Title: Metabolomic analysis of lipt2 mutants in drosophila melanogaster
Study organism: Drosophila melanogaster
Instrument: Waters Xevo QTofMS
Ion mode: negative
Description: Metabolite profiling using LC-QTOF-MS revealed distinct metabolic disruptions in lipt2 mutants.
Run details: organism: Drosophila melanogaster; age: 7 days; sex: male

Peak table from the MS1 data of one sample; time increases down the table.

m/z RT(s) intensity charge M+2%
243.895 1108 3.0e0 - -
244.966 1109 1.6e1 - -
134.945 1110 1.5e1 - -
207.012 1110 6.8e0 - -
118.935 1111 1.7e1 - -
156.107 1111 6.1e0 - -
221.015 1112 1.2e1 - -
117.932 1112 1.3e1 - -
61.022 1112 3.0e0 - -
157.994 1113 8.1e0 - -
418.963 1113 4.1e0 - -
142.023 1114 1.1e1 - -
92.927 1114 9.1e0 - -
94.927 1114 8.9e0 - -
698.892 1114 3.0e0 - -
197.808 1114 3.0e0 - -
120.930 1114 7.1e0 - -
265.027 1114 4.1e0 - -
202.986 1115 2.2e1 - -
227.075 1115 5.1e0 - -
219.853 1116 6.1e0 - -
216.930 1117 1.3e1 - -
112.988 1117 1.1e1 - -
134.939 1118 1.7e1 - -
192.962 1118 1.6e1 - -
217.051 1118 1.0e1 - -
224.979 1118 7.1e0 - -
254.961 1118 6.1e0 - -
60.022 1118 3.0e0 - -
242.967 1119 1.4e1 - -
142.021 1119 1.1e1 - -
220.927 1119 7.1e0 - -
114.934 1119 5.1e0 - -
434.952 1119 5.1e0 - -
118.969 1120 1.3e1 - -
194.877 1120 1.2e1 - -
172.829 1120 1.0e1 - -
291.989 1120 9.1e0 - -
219.045 1121 7.1e0 - -
520.931 1121 3.0e0 - -
